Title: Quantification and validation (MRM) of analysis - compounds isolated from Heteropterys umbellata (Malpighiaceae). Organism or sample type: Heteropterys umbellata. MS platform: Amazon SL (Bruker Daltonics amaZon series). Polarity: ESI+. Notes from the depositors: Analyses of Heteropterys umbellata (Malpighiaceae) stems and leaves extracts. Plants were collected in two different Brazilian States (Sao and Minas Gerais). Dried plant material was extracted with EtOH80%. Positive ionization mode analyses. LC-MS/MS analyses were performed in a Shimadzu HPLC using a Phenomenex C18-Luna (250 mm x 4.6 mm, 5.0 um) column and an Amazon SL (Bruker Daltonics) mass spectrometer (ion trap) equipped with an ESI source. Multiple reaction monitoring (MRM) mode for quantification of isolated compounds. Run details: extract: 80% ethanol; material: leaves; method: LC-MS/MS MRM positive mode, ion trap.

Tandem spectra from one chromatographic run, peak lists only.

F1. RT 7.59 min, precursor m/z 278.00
+++ (>25%) at m/z 277.15,278.05,278.22.
++ (5-25%) at m/z 278.39.

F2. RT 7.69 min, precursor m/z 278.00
+++ (>25%) at m/z 277.93.
++ (5-25%) at m/z 277.33,278.12,278.36.
+ (<5%) at m/z 276.98.

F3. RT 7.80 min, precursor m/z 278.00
+++ (>25%) at m/z 277.94.
++ (5-25%) at m/z 275.94.

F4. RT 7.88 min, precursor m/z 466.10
+++ (>25%) at m/z 465.75,466.22.

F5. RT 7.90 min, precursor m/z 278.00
+++ (>25%) at m/z 275.99,277.95.

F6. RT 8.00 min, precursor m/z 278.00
+++ (>25%) at m/z 276.04,277.95.
++ (5-25%) at m/z 278.17.

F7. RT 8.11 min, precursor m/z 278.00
+++ (>25%) at m/z 277.96.
++ (5-25%) at m/z 276.07,278.13.

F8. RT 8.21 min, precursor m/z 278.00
+++ (>25%) at m/z 276.06,277.92,278.13.

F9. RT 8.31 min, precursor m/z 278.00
+++ (>25%) at m/z 276.21,277.91,278.15.

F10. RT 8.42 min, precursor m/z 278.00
+++ (>25%) at m/z 276.21,277.92.
++ (5-25%) at m/z 278.10.

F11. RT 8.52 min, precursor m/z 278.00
+++ (>25%) at m/z 276.09,277.87.

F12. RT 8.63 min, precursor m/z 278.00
+++ (>25%) at m/z 276.09,277.91.

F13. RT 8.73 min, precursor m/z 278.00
+++ (>25%) at m/z 277.96.
++ (5-25%) at m/z 276.02,278.22.

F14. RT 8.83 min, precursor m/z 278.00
+++ (>25%) at m/z 277.98.
++ (5-25%) at m/z 276.02,278.23.

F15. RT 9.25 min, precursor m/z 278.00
+++ (>25%) at m/z 277.95.
++ (5-25%) at m/z 276.10.

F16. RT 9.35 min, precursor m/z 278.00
+++ (>25%) at m/z 278.00.
++ (5-25%) at m/z 276.06,278.19.

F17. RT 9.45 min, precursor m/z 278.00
+++ (>25%) at m/z 278.01,278.18.
+ (<5%) at m/z 276.05,277.60.

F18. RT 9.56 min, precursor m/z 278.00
+++ (>25%) at m/z 277.90.
++ (5-25%) at m/z 276.15,278.20.

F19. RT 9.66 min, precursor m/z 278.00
+++ (>25%) at m/z 276.15,277.96,278.21.

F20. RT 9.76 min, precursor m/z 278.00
+++ (>25%) at m/z 278.00.
++ (5-25%) at m/z 276.68,277.11,278.21.

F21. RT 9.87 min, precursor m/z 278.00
+++ (>25%) at m/z 277.99.
++ (5-25%) at m/z 277.19,278.32.

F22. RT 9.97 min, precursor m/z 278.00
+++ (>25%) at m/z 277.98.
++ (5-25%) at m/z 278.33.
+ (<5%) at m/z 276.23.

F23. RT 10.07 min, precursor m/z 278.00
+++ (>25%) at m/z 276.23,277.94.

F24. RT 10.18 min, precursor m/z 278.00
+++ (>25%) at m/z 277.09,277.94.
++ (5-25%) at m/z 276.84,277.22.
+ (<5%) at m/z 277.55.

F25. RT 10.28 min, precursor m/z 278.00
+++ (>25%) at m/z 277.15,277.98.
++ (5-25%) at m/z 278.25.
+ (<5%) at m/z 277.22.

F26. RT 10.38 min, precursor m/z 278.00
+++ (>25%) at m/z 276.10,277.99,278.26.

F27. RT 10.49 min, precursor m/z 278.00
+++ (>25%) at m/z 276.10,277.96.

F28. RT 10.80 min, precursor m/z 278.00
+++ (>25%) at m/z 276.07,277.98.
++ (5-25%) at m/z 276.37.

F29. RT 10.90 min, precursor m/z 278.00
+++ (>25%) at m/z 276.11,277.93,278.13.

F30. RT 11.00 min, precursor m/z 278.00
+++ (>25%) at m/z 277.99.
++ (5-25%) at m/z 277.20,278.13.

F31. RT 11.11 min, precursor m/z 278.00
+++ (>25%) at m/z 277.04,277.99.
++ (5-25%) at m/z 277.17.

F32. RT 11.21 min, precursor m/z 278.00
+++ (>25%) at m/z 277.96.
++ (5-25%) at m/z 276.05.

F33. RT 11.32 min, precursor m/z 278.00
+++ (>25%) at m/z 277.94.
++ (5-25%) at m/z 276.05,276.49.

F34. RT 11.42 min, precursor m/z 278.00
+++ (>25%) at m/z 276.49,277.89.
++ (5-25%) at m/z 275.90.

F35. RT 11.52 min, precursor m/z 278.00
+++ (>25%) at m/z 277.97.
++ (5-25%) at m/z 276.04.

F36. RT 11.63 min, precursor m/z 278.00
+++ (>25%) at m/z 277.98.
++ (5-25%) at m/z 276.06.

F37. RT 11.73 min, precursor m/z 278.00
+++ (>25%) at m/z 277.99,278.17.
++ (5-25%) at m/z 276.05,276.25.

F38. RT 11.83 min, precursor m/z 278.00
+++ (>25%) at m/z 276.14,277.88,278.13.
++ (5-25%) at m/z 276.27.

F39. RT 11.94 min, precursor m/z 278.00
+++ (>25%) at m/z 277.89,278.10.
++ (5-25%) at m/z 276.11.

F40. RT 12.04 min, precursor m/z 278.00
+++ (>25%) at m/z 277.08,278.04.
++ (5-25%) at m/z 278.46.

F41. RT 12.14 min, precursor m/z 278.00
+++ (>25%) at m/z 278.01.
++ (5-25%) at m/z 275.96.

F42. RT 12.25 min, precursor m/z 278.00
+++ (>25%) at m/z 275.96,277.96.
++ (5-25%) at m/z 278.14.

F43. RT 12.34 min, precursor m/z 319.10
+++ (>25%) at m/z 319.05.
++ (5-25%) at m/z 317.20.
+ (<5%) at m/z 319.26.

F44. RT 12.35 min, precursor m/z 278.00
+++ (>25%) at m/z 277.95.
++ (5-25%) at m/z 278.12.
+ (<5%) at m/z 275.81.

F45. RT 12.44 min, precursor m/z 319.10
+++ (>25%) at m/z 319.05.
++ (5-25%) at m/z 317.21.

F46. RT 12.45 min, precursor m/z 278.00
+++ (>25%) at m/z 276.98,277.22,277.91.
+ (<5%) at m/z 278.19.

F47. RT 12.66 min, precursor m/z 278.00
+++ (>25%) at m/z 277.97.
++ (5-25%) at m/z 276.12,276.49.

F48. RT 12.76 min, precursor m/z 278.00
+++ (>25%) at m/z 276.10,277.98.
++ (5-25%) at m/z 278.18.

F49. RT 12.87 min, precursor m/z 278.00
+++ (>25%) at m/z 277.99.
++ (5-25%) at m/z 276.08,278.13.

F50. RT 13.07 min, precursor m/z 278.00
+++ (>25%) at m/z 277.03,278.05.
+ (<5%) at m/z 278.13.

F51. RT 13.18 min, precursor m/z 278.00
+++ (>25%) at m/z 277.06,277.94.
++ (5-25%) at m/z 278.14.
+ (<5%) at m/z 278.46.
